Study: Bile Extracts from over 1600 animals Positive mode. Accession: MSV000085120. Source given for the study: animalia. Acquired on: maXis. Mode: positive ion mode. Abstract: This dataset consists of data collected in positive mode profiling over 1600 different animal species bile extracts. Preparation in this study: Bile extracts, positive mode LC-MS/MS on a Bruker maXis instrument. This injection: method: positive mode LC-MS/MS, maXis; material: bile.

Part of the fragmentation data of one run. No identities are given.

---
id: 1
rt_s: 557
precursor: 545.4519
productMz: [545.4500, 543.4466, 543.4691, 543.3585, 514.3983, 542.4329, 505.3419, 515.4099, 501.4055, 165.0822, 503.4332, 516.3841, 489.4108, 179.1001, 484.4697, 137.1304, 426.3170, 542.5217]
intensity: [100, 33, 30, 4, 4, 4, 3, 3, 3, 3, 3, 3, 3, 2, 2, 2, 2, 2]

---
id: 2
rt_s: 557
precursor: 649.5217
productMz: [647.5202, 646.5242, 647.4056, 617.4808, 197.0409, 618.4602, 503.4012, 181.0815, 646.4416, 279.1531, 195.0987, 505.3954, 615.4841, 153.0550, 532.4097, 533.4195, 225.0659, 619.4834]
intensity: [100, 29, 10, 8, 8, 8, 7, 7, 7, 6, 6, 5, 5, 5, 5, 5, 5, 5]

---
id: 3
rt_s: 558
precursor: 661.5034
productMz: [659.5231, 658.5172, 659.4025, 335.2219, 559.4437, 223.0922, 659.6307, 658.4560, 265.1170, 377.2568, 628.5025, 561.4225, 601.4721, 209.0816, 543.4141, 562.4510, 587.4285, 237.0961]
intensity: [100, 18, 15, 11, 9, 9, 8, 8, 8, 7, 7, 7, 7, 7, 7, 6, 6, 6]

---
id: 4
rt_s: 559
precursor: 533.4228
productMz: [533.4247, 531.4384, 299.0607, 530.4570, 135.0083, 200.9552, 530.5063, 531.2415, 300.0723, 391.3216, 305.2553, 413.3459, 183.0616, 344.9667, 504.4578, 349.2367, 249.1812, 418.3654]
intensity: [100, 79, 17, 9, 6, 6, 5, 5, 5, 5, 5, 5, 4, 4, 4, 4, 4, 4]

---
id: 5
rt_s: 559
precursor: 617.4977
productMz: [615.4922, 547.4613, 547.4344, 475.3887, 614.4810, 531.4293, 555.4910, 515.4361, 134.1074, 559.4138, 209.1077, 546.4525, 587.4832, 586.4580, 503.4100, 319.2271, 505.3957, 413.9813]
intensity: [100, 7, 6, 6, 5, 5, 5, 5, 4, 4, 4, 4, 4, 4, 4, 4, 4, 3]

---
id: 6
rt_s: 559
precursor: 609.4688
productMz: [609.4734, 607.4726, 200.9510, 606.4885, 209.1130, 239.0872, 606.4125, 541.1260, 253.1144, 181.0794, 135.0078, 283.2509, 549.4447, 607.2617, 251.1155, 152.0451, 506.4063, 605.4772]
intensity: [100, 40, 24, 18, 12, 8, 7, 7, 7, 6, 6, 6, 6, 6, 6, 5, 5, 5]

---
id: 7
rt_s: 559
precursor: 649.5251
productMz: [649.5338, 647.5086, 646.5178, 195.0633, 209.0705, 645.5134, 209.1083, 603.5314, 533.4229, 513.3849, 309.1520, 583.4412, 211.0563, 433.3593, 517.4192, 618.4801, 545.4297, 503.3929]
intensity: [100, 96, 20, 10, 9, 8, 7, 7, 7, 7, 7, 7, 7, 6, 6, 6, 6, 6]

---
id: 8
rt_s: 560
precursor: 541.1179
productMz: [541.1172, 301.0597, 299.0561]
intensity: [100, 1, 1]

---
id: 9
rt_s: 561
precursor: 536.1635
productMz: [299.0598, 167.0545, 300.0601, 344.9731, 301.0554, 415.0326, 239.0922, 264.2642, 281.0497, 225.0424, 359.0245, 168.0546, 149.0458, 223.0611, 283.0257, 416.0379, 345.9781, 221.0829]
intensity: [100, 38, 29, 19, 16, 15, 12, 11, 11, 10, 10, 8, 7, 7, 6, 6, 5, 4]

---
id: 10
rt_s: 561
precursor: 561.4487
productMz: [561.4528, 559.4615, 558.4453, 528.4097, 527.4280, 559.3337, 191.1837, 530.4112, 559.2643, 420.3559, 445.3291, 305.2133, 485.4147, 543.4812, 558.4053, 529.4265, 195.1118, 433.3301]
intensity: [100, 86, 19, 15, 11, 11, 11, 9, 9, 9, 8, 8, 8, 8, 8, 7, 7, 7]

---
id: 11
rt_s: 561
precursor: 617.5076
productMz: [617.5039, 615.4871, 560.4861, 517.3889, 475.3828, 615.3320, 540.0140, 158.9555, 585.4672, 614.5025, 433.3667, 226.9419, 265.1358, 586.5025, 582.4494, 487.3985, 503.4112, 547.4695]
intensity: [100, 71, 12, 10, 9, 9, 8, 8, 7, 6, 5, 5, 5, 5, 5, 5, 5, 5]

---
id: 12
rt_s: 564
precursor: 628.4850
productMz: [560.4996, 561.5010, 562.5046, 561.3894, 560.3389, 625.4957, 563.5051, 626.5034, 626.4632, 625.4435]
intensity: [100, 40, 6, 3, 2, 2, 2, 2, 1, 1]

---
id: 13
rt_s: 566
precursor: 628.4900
productMz: [560.4986, 561.4995, 562.5093, 560.2989, 625.5018, 626.4856]
intensity: [100, 33, 6, 1, 1, 1]

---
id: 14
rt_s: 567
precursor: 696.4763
productMz: [560.4994, 561.4988, 562.5016, 693.5260, 693.5718, 569.3943, 226.9420, 563.5043, 505.3714, 297.1725, 694.4545, 558.4086, 694.5338, 593.4796, 693.3926, 295.1489, 321.2020, 226.9659]
intensity: [100, 38, 12, 7, 6, 4, 3, 3, 3, 3, 3, 3, 3, 3, 3, 3, 2, 2]

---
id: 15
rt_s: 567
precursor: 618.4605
productMz: [560.4908, 615.5038, 616.4951, 561.5000, 616.5339, 517.4178, 540.0107, 195.0630, 561.4474, 139.0399, 585.4874, 477.9705, 393.9548, 503.3953, 539.9647, 558.0168, 251.1232, 265.1093]
intensity: [100, 67, 66, 42, 38, 32, 31, 23, 22, 17, 17, 16, 16, 15, 14, 14, 13, 13]

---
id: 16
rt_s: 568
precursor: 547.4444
productMz: [545.4535, 193.0100, 305.1375, 544.1206, 545.1073, 544.4571, 216.9184, 158.9658, 264.2619, 306.1345, 277.2104, 407.2684, 516.4425, 135.1042, 323.1501, 167.0449, 488.3693, 544.5347]
intensity: [100, 26, 23, 23, 20, 16, 16, 15, 10, 10, 9, 9, 9, 9, 8, 8, 7, 7]

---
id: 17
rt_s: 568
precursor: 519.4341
productMz: [519.4324, 264.2693, 299.0591, 167.0559, 517.4435, 265.2701, 517.4076, 282.2668, 487.4172, 283.0381, 436.4521, 516.4414, 264.2052, 489.4707, 488.4062, 253.2788, 180.0971, 344.9626]
intensity: [100, 58, 37, 25, 20, 19, 16, 15, 7, 7, 6, 6, 6, 6, 6, 6, 6, 6]

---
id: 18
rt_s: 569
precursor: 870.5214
productMz: [619.4658, 802.5377, 146.9809, 743.4642, 803.5430, 620.4756, 597.4788, 744.4658, 804.5334, 216.9197, 802.4330, 808.4790, 802.3240, 745.4559, 803.4127, 598.4774, 804.4027, 621.4749]
intensity: [100, 73, 69, 60, 44, 32, 22, 22, 22, 12, 12, 8, 8, 8, 7, 6, 6, 6]

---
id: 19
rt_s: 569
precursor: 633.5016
productMz: [631.5204, 633.5074, 630.5121, 631.4006, 158.9633, 226.9442, 562.4961, 225.0707, 195.0539, 603.4170, 181.0786, 239.0870, 209.0696, 563.4719, 561.4612, 121.1013, 547.4586, 599.4631]
intensity: [100, 98, 48, 21, 20, 15, 12, 10, 10, 9, 9, 9, 9, 9, 8, 8, 7, 7]

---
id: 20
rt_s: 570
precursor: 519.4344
productMz: [519.4371, 264.2670, 517.4070, 517.4489, 282.2779, 239.0921, 265.2758, 299.0688, 252.2706, 301.0579, 225.0504, 167.0573, 516.4272, 489.3954, 163.0015, 195.0886, 417.3579, 223.0665]
intensity: [100, 37, 15, 15, 13, 11, 11, 8, 8, 8, 7, 7, 7, 7, 7, 6, 6, 6]

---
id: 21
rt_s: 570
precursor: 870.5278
productMz: [802.5358, 619.4706, 146.9817, 743.4519, 620.4719, 803.5209, 744.4675, 802.4109, 804.5256, 487.2236, 597.4858, 621.4789, 598.5229, 809.5181, 803.4601, 226.9477, 802.3494, 744.3836]
intensity: [100, 84, 62, 53, 37, 23, 21, 16, 15, 15, 13, 11, 11, 9, 9, 9, 8, 8]

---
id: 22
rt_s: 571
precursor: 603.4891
productMz: [603.4926, 601.4975, 601.3848, 153.0556, 489.4017, 572.4651, 573.4451, 265.1321, 487.4121, 531.4413, 533.3892, 279.1529, 475.3694, 331.2790, 600.5046, 600.5484, 181.0521, 503.4045]
intensity: [100, 50, 13, 12, 7, 7, 7, 6, 6, 6, 6, 6, 5, 5, 5, 5, 5, 5]

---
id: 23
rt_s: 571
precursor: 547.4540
productMz: [545.4513, 545.4108, 544.4887, 545.1141, 544.1127, 473.4315, 545.3200, 545.5427, 114.0794, 544.2833, 109.0922, 433.2770, 218.9027, 544.4055, 417.3716, 168.1720, 545.0342]
intensity: [100, 55, 22, 20, 18, 11, 11, 9, 8, 8, 8, 8, 8, 8, 7, 7, 7]

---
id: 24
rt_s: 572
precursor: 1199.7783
productMz: [1199.7748, 1197.7574, 802.5462, 802.4511, 619.2734, 153.1430, 675.3614, 732.4224]
intensity: [100, 3, 2, 2, 2, 2, 1, 1]

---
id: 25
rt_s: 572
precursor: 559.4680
productMz: [559.4655, 557.4828, 557.4446, 528.4045, 530.4086, 216.9181, 541.4113, 539.3754, 556.4632, 515.4377, 516.4658, 527.4354, 152.1371]
intensity: [100, 28, 20, 7, 5, 5, 5, 5, 5, 5, 4, 4, 4]

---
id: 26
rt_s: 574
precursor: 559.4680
productMz: [557.4807, 515.4289, 216.9196, 517.4518, 226.9544, 218.9235, 445.3717, 445.4215, 521.3581, 118.0523, 556.4846, 392.3070, 515.4709, 557.5530]
intensity: [100, 27, 27, 25, 23, 21, 19, 18, 16, 14, 14, 14, 13, 13]

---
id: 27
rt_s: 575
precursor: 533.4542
productMz: [533.4559, 531.4445, 299.0596, 530.4692, 344.9817, 531.3344, 200.9460, 167.0525, 461.3938, 530.3825, 249.1420, 503.4427, 501.4662, 151.0393, 501.4208, 227.0097, 262.1754, 462.3921]
intensity: [100, 37, 21, 15, 13, 7, 6, 6, 5, 5, 5, 5, 5, 5, 5, 5, 4, 4]

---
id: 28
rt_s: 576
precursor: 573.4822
productMz: [573.4857, 571.4894, 389.2945, 517.3729, 455.3401, 135.0800, 529.4302, 556.4138, 542.4337, 280.2059, 570.5949, 473.3956, 471.3511, 517.4137, 527.4766, 571.3592]
intensity: [100, 37, 5, 4, 4, 4, 4, 4, 4, 4, 4, 4, 3, 3, 3, 3]

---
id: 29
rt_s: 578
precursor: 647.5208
productMz: [645.5247, 644.5344, 264.2677, 645.4141, 209.1138, 164.9224, 209.0776, 419.3221, 644.4162, 545.4544, 158.9600, 237.1100, 617.4875, 560.4492, 587.4764, 181.0544, 195.0672, 644.6218]
intensity: [100, 35, 18, 18, 15, 14, 12, 11, 11, 11, 10, 10, 10, 10, 10, 9, 9, 9]

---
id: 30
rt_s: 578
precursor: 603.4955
productMz: [603.4882, 601.5136, 601.4283, 533.4511, 181.0896, 533.4041, 601.3637, 600.5355, 573.4877, 600.4821, 134.9974, 321.1950, 489.3279, 216.9245, 264.8425, 221.1126, 600.6009, 251.1206]
intensity: [100, 68, 20, 14, 14, 12, 10, 10, 9, 8, 8, 8, 8, 8, 8, 7, 7, 7]

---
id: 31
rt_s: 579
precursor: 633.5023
productMz: [631.5236, 633.5094, 226.9438, 630.5097, 531.4399, 631.3987, 563.4992, 601.4966, 573.4741, 139.0359, 475.3664, 491.3788, 207.1094, 562.5264, 603.4716, 363.2482, 158.9624, 325.2280]
intensity: [100, 73, 31, 26, 13, 12, 11, 10, 10, 10, 10, 9, 9, 9, 8, 8, 8, 8]

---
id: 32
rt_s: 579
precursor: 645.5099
productMz: [643.5265, 645.5059, 642.5160, 545.4793, 575.4651, 575.4934, 615.5145, 574.5264, 574.4699, 251.1277, 165.0527, 517.4084, 487.4131, 615.4794, 181.0840, 575.3938, 291.2345, 463.3368]
intensity: [100, 98, 14, 13, 12, 11, 10, 10, 9, 9, 8, 8, 8, 8, 8, 7, 7, 7]

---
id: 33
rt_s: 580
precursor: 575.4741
productMz: [573.4813, 575.4695, 572.5200, 573.3536, 573.3093, 544.4794, 529.4638, 517.3690, 216.9059, 547.4346, 536.4026, 543.3854, 263.2026, 555.4900, 270.2249, 474.3943, 176.0639, 519.4493]
intensity: [100, 69, 18, 8, 7, 7, 6, 6, 6, 6, 6, 6, 5, 5, 5, 5, 5, 5]

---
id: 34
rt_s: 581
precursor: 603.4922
productMz: [603.4993, 601.5144, 535.4473, 601.4097, 533.4564, 537.3993, 601.3716, 529.4521, 487.4073, 216.9254, 600.5054, 223.0890, 572.4997, 251.1272, 447.3673, 601.6064, 200.9612, 531.4202]
intensity: [100, 86, 15, 13, 13, 12, 11, 11, 11, 10, 10, 9, 8, 8, 7, 7, 7, 7]

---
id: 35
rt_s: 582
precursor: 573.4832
productMz: [573.4801, 571.4807, 216.9103, 239.0717, 176.0589, 570.5314, 571.6013, 148.0504, 128.9559, 570.4865, 543.4969, 544.5010, 506.4453]
intensity: [100, 38, 8, 7, 6, 6, 6, 6, 5, 5, 4, 4, 4]

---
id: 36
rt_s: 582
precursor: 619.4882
productMz: [617.5132, 539.9956, 477.9998, 616.4970, 216.9242, 517.4213, 393.9638, 558.0109, 587.4794, 475.9778, 477.9453, 207.1406, 456.0023, 586.5013, 519.4482, 557.4584, 261.1887, 617.3100]
intensity: [100, 35, 13, 11, 11, 10, 10, 9, 8, 8, 7, 6, 6, 6, 6, 6, 6, 6]

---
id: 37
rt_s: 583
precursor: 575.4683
productMz: [573.4860, 575.4667, 135.0001, 572.4780, 542.4296, 529.4474, 572.5466, 335.2468, 429.3899, 433.3478, 511.3936, 158.9685, 209.1167, 270.2458, 255.1581, 504.4247, 573.6404, 515.4449]
intensity: [100, 95, 15, 11, 10, 8, 7, 6, 5, 5, 5, 5, 5, 5, 5, 4, 4, 4]

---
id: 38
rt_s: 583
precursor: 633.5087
productMz: [631.5112, 633.5072, 631.4355, 226.9417, 158.9650, 531.4274, 630.5305, 209.1126, 630.4865, 603.4530, 532.4332, 223.0998, 207.0921, 195.0648, 264.2725, 237.1203, 279.1892, 601.5229]
intensity: [100, 59, 25, 25, 19, 18, 16, 15, 15, 12, 11, 10, 10, 10, 9, 9, 9, 9]

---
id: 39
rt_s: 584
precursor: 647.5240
productMz: [645.5378, 647.5270, 645.4620, 644.5242, 644.4786, 265.2748, 293.1639, 573.4797, 264.2702, 559.4620, 545.4717, 546.4567, 547.4396, 615.5404, 419.2755, 153.0506, 645.2991, 265.1450]
intensity: [100, 60, 37, 32, 16, 14, 13, 12, 11, 11, 11, 10, 10, 9, 8, 8, 8, 7]

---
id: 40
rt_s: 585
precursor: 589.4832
productMz: [589.4865, 587.5011, 216.9188, 560.4288, 586.4833, 586.5149, 587.3865, 559.3907, 586.4373, 226.9467, 559.4576, 165.0054, 135.0048, 586.3586, 487.4053, 200.9436, 139.0067, 209.0846]
intensity: [100, 96, 14, 9, 9, 9, 8, 8, 8, 8, 7, 7, 7, 7, 6, 6, 6, 5]

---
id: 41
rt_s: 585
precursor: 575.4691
productMz: [573.4798, 575.4660, 544.4359, 572.5079, 572.5397, 543.4319, 216.9186, 572.4720, 243.9422, 542.4418, 546.3983, 533.3603, 116.0865, 193.0763, 515.4321, 573.1667, 573.3704, 485.0935]
intensity: [100, 82, 9, 9, 8, 7, 6, 6, 5, 5, 5, 5, 5, 5, 5, 5, 5, 5]

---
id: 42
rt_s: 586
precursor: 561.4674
productMz: [559.4725, 559.2874, 158.9622, 226.9499, 559.3729, 216.9152, 210.0824, 489.4313, 191.0249, 218.9145, 558.5151, 162.0524, 206.8973, 209.0873, 344.6618, 489.3691, 119.0928, 445.3888]
intensity: [100, 13, 13, 11, 11, 9, 7, 7, 7, 7, 7, 6, 6, 6, 6, 6, 6, 6]

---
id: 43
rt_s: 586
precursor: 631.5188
productMz: [631.5155, 629.5114, 158.9648, 226.9525, 226.9200, 195.0969, 531.4412, 628.5261, 600.4974, 264.2664, 517.4135, 563.4742, 135.1156, 561.4812, 266.2726, 599.4595, 612.4866, 628.5803]
intensity: [100, 72, 35, 32, 13, 12, 11, 11, 11, 10, 10, 10, 9, 9, 9, 9, 9, 9]

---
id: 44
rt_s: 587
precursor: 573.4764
productMz: [573.4808, 571.5014, 570.5731, 530.4333, 200.9556, 235.1327, 135.0061, 570.4913, 176.0676, 149.0753, 517.4133, 285.1548, 184.8832]
intensity: [100, 22, 6, 5, 5, 4, 4, 4, 4, 4, 3, 3, 3]

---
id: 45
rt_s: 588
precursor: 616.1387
productMz: [616.1381, 357.0651, 358.0667, 241.0923, 301.0577, 239.0906, 287.0003, 359.0634, 300.0610, 167.0524, 356.0630, 613.4884, 240.0972, 286.0130, 285.0042, 299.0577, 242.0877, 355.0662]
intensity: [100, 8, 6, 6, 6, 5, 5, 4, 4, 4, 3, 3, 3, 3, 3, 3, 3, 3]

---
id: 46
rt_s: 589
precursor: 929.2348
productMz: [619.4649, 146.9779, 226.9474, 802.5325, 803.5537, 744.4703, 216.9218, 743.4496, 790.5205, 620.4283, 808.5903, 620.4756, 299.0529, 795.6030, 793.4935, 679.5460, 860.6196, 597.4467]
intensity: [100, 89, 89, 80, 72, 59, 54, 45, 34, 33, 29, 27, 27, 25, 24, 23, 23, 21]

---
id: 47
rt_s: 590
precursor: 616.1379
productMz: [616.1372, 357.0669, 358.0661, 167.0552, 356.0605, 287.0064, 241.0909, 239.0923, 359.0625, 240.0923, 301.0588, 300.0591, 355.0685, 421.9938, 285.0064, 613.4771, 302.0594, 286.0028]
intensity: [100, 6, 5, 3, 3, 3, 3, 2, 2, 2, 2, 2, 2, 2, 2, 2, 2, 2]

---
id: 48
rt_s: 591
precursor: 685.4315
productMz: [685.4318, 615.1487]
intensity: [100, 1]

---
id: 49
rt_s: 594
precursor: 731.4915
productMz: [687.4418, 686.4386, 688.4468, 685.4249, 689.4501, 184.0722, 495.2455, 729.5947, 686.2646, 687.2170, 689.3824, 729.5160, 551.3419]
intensity: [100, 59, 24, 5, 4, 3, 2, 2, 2, 1, 1, 1, 1]

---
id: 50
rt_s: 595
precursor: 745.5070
productMz: [685.4353, 686.4280, 687.4408, 184.0756, 686.3627, 743.6102, 200.9454, 743.5583, 551.3342, 685.3105, 611.4705, 615.5059, 701.4536, 743.1786, 495.2778, 619.4851, 195.0914, 159.1167]
intensity: [100, 43, 21, 14, 10, 9, 7, 7, 7, 6, 6, 5, 5, 5, 5, 5, 5, 5]

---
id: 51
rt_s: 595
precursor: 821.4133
productMz: [685.4356, 686.4389, 687.4407, 157.0852, 226.9554, 154.1395, 153.1422, 184.0748, 216.9245, 146.9890, 686.2983, 221.1061, 158.1010, 588.5399, 226.9249, 423.2594, 553.4559, 327.1739]
intensity: [100, 54, 14, 10, 5, 4, 3, 3, 3, 3, 3, 3, 3, 2, 2, 2, 2, 2]

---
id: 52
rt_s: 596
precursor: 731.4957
productMz: [687.4424, 686.4375, 688.4475, 685.4378, 665.5112, 689.4343, 184.0773, 729.6114, 666.5245, 728.6436, 607.4006, 495.2686, 727.4408, 551.3100, 667.5148, 615.5203, 689.3383, 685.3737]
intensity: [100, 75, 30, 5, 4, 4, 4, 3, 2, 2, 2, 2, 2, 2, 1, 1, 1, 1]

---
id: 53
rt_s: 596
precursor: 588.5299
productMz: [588.5270, 586.4977, 585.5209, 586.5575, 531.4748, 179.0333, 130.1199, 433.3440, 570.4552, 263.1585, 390.3238, 476.4896, 360.2472, 96.0806, 250.1190, 225.1143, 321.1978, 475.9714]
intensity: [100, 4, 4, 4, 2, 2, 1, 1, 1, 1, 1, 1, 1, 1, 1, 1, 1, 1]

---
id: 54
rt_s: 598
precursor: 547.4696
productMz: [547.4658, 264.2673, 282.2710, 545.4461, 216.9203, 545.4879, 216.8980, 265.2523, 545.3712, 514.4262, 158.9649, 218.9155, 151.0703, 373.3279, 544.4273, 226.9484, 322.1717, 428.2155]
intensity: [100, 40, 19, 19, 15, 14, 11, 9, 8, 7, 7, 6, 6, 5, 5, 5, 5, 5]

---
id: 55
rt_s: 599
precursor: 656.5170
productMz: [588.5269, 589.5224, 590.4782, 587.4777, 590.5358, 656.5177, 653.5039, 591.4619, 653.4459, 218.9191, 249.9110, 599.5013, 361.2466, 185.1326, 588.3124, 383.0229, 589.3402, 203.1782]
intensity: [100, 35, 13, 9, 9, 7, 6, 6, 6, 5, 5, 5, 5, 4, 4, 4, 4, 4]

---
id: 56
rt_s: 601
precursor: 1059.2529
productMz: [1059.2490, 239.0953, 355.0688, 299.0656, 226.9520, 216.9235, 356.0704, 359.0311, 167.0558, 300.0504, 355.0406, 241.0917, 225.0404, 802.5367, 429.0798, 158.9612, 221.0820, 301.0587]
intensity: [100, 27, 26, 24, 24, 22, 19, 18, 17, 17, 15, 13, 13, 13, 11, 11, 10, 10]

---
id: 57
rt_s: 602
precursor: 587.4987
productMz: [587.4958, 585.5223, 584.4633, 585.4705, 158.9617, 557.5467, 156.9935, 584.5621, 499.4536, 186.9979, 473.3790, 349.2634, 192.0331, 528.4528, 556.4348, 488.4327, 164.0762, 193.0480]
intensity: [100, 33, 11, 10, 6, 6, 6, 5, 5, 5, 5, 5, 4, 4, 4, 4, 4, 4]

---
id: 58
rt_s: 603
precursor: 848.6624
productMz: [848.6581, 782.5630, 226.9515, 146.9822, 216.9171, 723.4883, 783.5743, 185.1171, 599.4796, 158.9696, 577.5024, 846.6566, 588.5501, 783.6228, 134.9793, 323.1703, 186.1513, 307.2299]
intensity: [100, 12, 11, 7, 7, 6, 5, 5, 4, 4, 4, 4, 4, 3, 3, 3, 3, 3]

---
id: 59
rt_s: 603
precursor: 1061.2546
productMz: [1061.2533, 1059.2584, 216.9273, 802.5396, 803.5245, 239.0875, 226.9512, 241.0992, 355.0750, 743.4763, 357.0721, 619.4654, 227.0375, 361.0197, 362.0234, 994.7143, 416.0406, 790.5320]
intensity: [100, 73, 12, 10, 10, 9, 8, 7, 7, 6, 6, 6, 5, 5, 5, 5, 4, 4]

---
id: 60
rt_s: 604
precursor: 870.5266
productMz: [146.9817, 802.5388, 619.4727, 743.4684, 803.5501, 620.4800, 226.9524, 744.4797, 802.4497, 270.9720, 597.4798, 804.5270, 206.9039, 743.3433, 218.9045, 621.4848, 146.9278, 619.3280]
intensity: [100, 84, 73, 57, 32, 31, 26, 16, 15, 14, 13, 12, 11, 9, 9, 9, 9, 8]

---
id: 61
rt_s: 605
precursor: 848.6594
productMz: [848.6592, 226.9536, 782.5624, 146.9837, 723.4929, 216.9227, 783.5722, 782.4835, 685.4350, 599.4977, 598.5619, 185.1102, 135.0074, 722.5443, 845.6367, 461.3509, 179.1021, 601.4989]
intensity: [100, 7, 6, 5, 4, 3, 3, 2, 2, 2, 2, 2, 2, 2, 2, 2, 2, 2]

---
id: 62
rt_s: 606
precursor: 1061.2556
productMz: [1061.2638, 1059.2551, 802.5416, 239.0944, 216.9137, 1059.0667, 355.0693, 167.0621, 299.0473, 1059.1268, 356.0805, 803.5150, 1059.0129, 357.0735, 226.9447, 431.0915, 158.9636, 356.0298]
intensity: [100, 97, 14, 13, 12, 10, 10, 10, 9, 8, 7, 7, 7, 7, 6, 6, 6, 5]

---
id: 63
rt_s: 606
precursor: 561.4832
productMz: [561.4819, 559.5063, 558.4852, 218.9267, 162.0477, 529.4224, 503.4789, 558.4343, 559.3581, 216.9224, 158.9660]
intensity: [100, 34, 14, 11, 6, 5, 5, 5, 5, 5, 4]

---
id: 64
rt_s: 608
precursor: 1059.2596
productMz: [1059.2644, 355.0675, 239.0938, 299.0598, 357.0680, 167.0572, 225.0414, 356.0689, 300.0595, 301.0572, 361.0306, 429.0830, 430.0861, 415.0424, 359.0364, 369.1158, 295.1113, 431.0807]
intensity: [100, 41, 36, 34, 17, 13, 12, 12, 11, 11, 10, 10, 10, 9, 8, 8, 8, 8]

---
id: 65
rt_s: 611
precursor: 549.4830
productMz: [549.4905, 547.4855, 216.9227, 226.9545, 218.9207, 547.4365, 298.3395, 296.3264, 546.4823, 158.9404, 148.9195, 299.3502, 158.9633, 514.4144, 143.1351, 479.3286, 197.0924, 421.2466]
intensity: [100, 27, 22, 20, 18, 17, 15, 15, 13, 12, 11, 11, 9, 9, 8, 8, 8, 8]

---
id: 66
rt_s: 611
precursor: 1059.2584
productMz: [1059.2546, 355.0672, 299.0635, 239.0943, 241.0887, 226.9485, 356.0704, 357.0598, 300.0563, 359.0328, 429.0833, 430.0905, 373.0825, 431.0829, 225.0378, 240.0921, 299.0165, 296.0995]
intensity: [100, 40, 25, 24, 15, 14, 14, 14, 12, 12, 11, 10, 9, 8, 8, 7, 7, 7]

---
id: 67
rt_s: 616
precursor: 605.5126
productMz: [605.5054, 603.5118, 602.5137, 200.9491, 134.9982, 574.4502, 226.9510, 286.2081, 603.3708, 250.2577, 216.9232, 571.4592, 193.0806, 139.0351, 237.1246, 178.8998, 242.9747, 327.2339]
intensity: [100, 48, 28, 26, 8, 7, 7, 6, 5, 5, 5, 5, 5, 5, 5, 5, 4, 4]

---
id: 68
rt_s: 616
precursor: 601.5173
productMz: [601.5147, 599.5038, 599.5366, 200.9511, 134.9995, 598.4849, 158.9637, 216.9196, 226.9509, 326.8943, 598.5635, 190.9186, 598.8466, 176.0739, 572.4402, 515.4354, 584.5647, 151.0770]
intensity: [100, 27, 26, 19, 18, 12, 12, 8, 8, 8, 7, 7, 5, 5, 5, 5, 5, 5]

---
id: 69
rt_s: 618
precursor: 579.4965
productMz: [579.4931, 577.4968, 576.5095, 577.4233, 226.9484, 545.5157, 211.1956]
intensity: [100, 12, 7, 3, 3, 3, 2]

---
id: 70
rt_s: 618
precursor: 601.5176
productMz: [601.5186, 134.9989, 599.4870, 599.5323, 598.4810, 200.9537, 270.9817, 158.9665, 226.9517, 570.5280, 530.4399, 571.5209, 586.5486, 132.0611, 192.9240, 197.0725, 568.4974]
intensity: [100, 18, 17, 16, 12, 12, 11, 10, 9, 6, 5, 5, 5, 5, 5, 5, 5]

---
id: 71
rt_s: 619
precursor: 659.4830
productMz: [591.4865, 592.4941, 657.5310, 589.5042, 656.6040, 226.9529, 593.4891, 593.4597, 557.4860, 181.0818, 139.0329, 543.4789, 527.4429, 657.6331, 595.2670, 356.9623, 487.4411, 503.3935]
intensity: [100, 48, 21, 12, 11, 11, 8, 8, 7, 6, 6, 6, 6, 6, 6, 5, 5, 5]

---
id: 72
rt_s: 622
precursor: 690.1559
productMz: [690.1553, 360.0264, 361.0242, 239.0961, 362.0195, 167.0557, 357.0728, 431.0780, 687.5515, 226.0400, 225.0464, 359.0179, 241.0930, 433.0890, 240.0916, 168.0546, 216.9217, 432.0833]
intensity: [100, 7, 7, 4, 4, 4, 4, 3, 3, 3, 3, 3, 2, 2, 2, 2, 2, 2]

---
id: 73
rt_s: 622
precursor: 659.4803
productMz: [591.4925, 592.4950, 657.5294, 195.1003, 591.4081, 592.4037, 226.9475, 158.9639, 593.4984, 589.5368, 656.5953, 544.4612, 559.4619, 379.2638, 153.0457, 642.5363, 209.1009, 149.0021]
intensity: [100, 44, 28, 13, 10, 10, 8, 7, 7, 7, 7, 6, 6, 6, 6, 6, 6, 5]

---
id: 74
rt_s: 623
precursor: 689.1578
productMz: [689.1567, 361.0247, 239.0918, 360.0284, 359.0265, 431.0821, 225.0403, 357.0649, 167.0564, 240.0945, 355.0670, 241.0908, 362.0208, 299.0614, 356.0692, 430.0830, 226.0431, 227.0387]
intensity: [100, 9, 6, 5, 5, 4, 4, 4, 3, 3, 3, 3, 3, 3, 2, 2, 2, 2]
